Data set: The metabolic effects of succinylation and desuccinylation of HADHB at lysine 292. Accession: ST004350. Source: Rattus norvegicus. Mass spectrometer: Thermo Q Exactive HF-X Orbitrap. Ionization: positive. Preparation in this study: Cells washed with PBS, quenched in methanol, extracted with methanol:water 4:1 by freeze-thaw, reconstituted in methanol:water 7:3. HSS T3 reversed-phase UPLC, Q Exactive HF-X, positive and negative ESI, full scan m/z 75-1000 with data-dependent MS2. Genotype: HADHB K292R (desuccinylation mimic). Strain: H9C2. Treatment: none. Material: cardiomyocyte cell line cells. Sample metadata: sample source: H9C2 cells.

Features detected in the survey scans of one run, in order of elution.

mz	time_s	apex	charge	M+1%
138.1280	311	1.5e6	-	-
208.1696	311	1.5e6	-	-
191.1429	311	1.1e6	-	-
563.9124	311	1.1e6	-	-
182.5993	311	8.9e5	-	-
115.0948	311	7.3e5	-	-
106.0655	311	6.9e5	-	-
233.1167	311	6.2e5	-	-
138.0549	311	6.1e5	-	-
127.0339	311	5.2e5	-	-
188.1071	312	1.7e6	-	-
174.0913	312	1.2e6	-	-
156.1384	312	1.1e6	-	-
93.0703	312	8.3e5	-	-
225.1485	312	7.5e5	-	-
123.0805	313	6.7e6	-	-
295.0210	313	2.5e6	-	-
563.5101	313	1.1e6	-	-
183.1014	313	8.8e5	-	-
215.1264	313	8.4e5	-	-
81.0453	313	7.5e5	-	-
102.0666	313	7.3e5	-	-
217.9794	313	7.2e5	-	-
106.0502	313	6.9e5	-	-
165.9828	313	6.8e5	-	-
249.1472	313	6.8e5	-	-
121.0649	313	6.0e5	-	-
835.5156	313	1.1e6	-	-
592.2200	313	8.9e5	-	-
161.1325	313	8.6e5	-	-
724.5234	313	8.3e5	-	-
124.0589	313	5.6e5	-	-
216.1597	314	3.5e6	-	-
213.1488	314	3.3e6	-	-
258.2061	314	1.1e6	-	-
89.0087	314	5.8e5	-	-
524.2973	314	5.2e5	-	-
213.9826	314	5.2e5	-	-
230.1751	315	4.7e6	-	-
137.0961	315	2.1e6	-	-
235.1309	315	2.0e6	-	-
452.1894	315	1.9e6	-	-
137.5296	315	6.7e5	-	-
560.2436	316	2.6e6	-	-
83.0666	316	1.5e6	-	-
284.9730	316	7.4e5	-	-
171.1016	316	7.3e5	-	-
341.1975	316	6.3e5	-	-
186.0762	316	6.1e5	-	-
88.1127	316	5.6e5	-	-
294.1739	316	2.3e6	-	-
479.1889	316	1.1e6	-	-
759.5666	316	1.0e6	-	-
207.0172	316	5.2e5	-	-
164.0423	317	1.8e6	-	-
268.9979	317	8.6e5	-	-
232.1902	318	6.6e6	-	-
340.1947	318	2.4e6	-	-
184.1695	318	1.9e6	-	-
219.1012	318	1.8e6	-	-
151.0758	318	5.7e5	-	-
180.1020	319	1.6e6	-	-
230.2118	319	1.4e6	-	-
277.1281	319	1.4e6	-	-
759.9825	319	6.0e5	-	-
294.1551	319	5.5e5	-	-
151.1482	319	1.1e6	-	-
155.1430	319	9.5e5	-	-
807.4978	319	9.2e5	-	-
302.3062	319	5.7e5	-	-
901.5663	320	8.8e5	-	-
791.4950	320	8.5e5	-	-
169.1589	320	7.9e5	-	-
213.1429	321	7.5e6	2	31
528.2373	321	4.5e6	-	-
214.1806	322	4.3e6	1	17
292.1535	322	3.5e6	-	-
759.5777	322	2.0e6	-	-
242.2841	322	1.6e6	-	-
96.9224	322	6.2e5	-	-
236.1620	322	5.0e5	-	-
524.2078	322	3.4e6	1	28
425.2793	322	2.7e6	1	34
348.3116	322	1.9e6	-	-
284.9595	322	1.7e6	-	-
286.9587	322	1.5e6	-	-
490.2589	322	1.5e6	-	-
310.1641	322	1.2e6	-	-
272.2219	322	6.4e5	-	-
261.1121	323	3.8e6	-	-
275.1269	323	1.5e6	-	-
247.1332	323	1.4e6	-	-
233.1176	323	1.4e6	-	-
293.1379	323	9.2e5	-	-
124.0591	323	5.7e5	-	-
358.3684	323	5.1e5	-	-
258.2215	324	4.7e6	1	20
267.1599	324	3.4e6	-	-
243.2069	324	1.2e6	-	-
249.1482	324	9.8e5	-	-
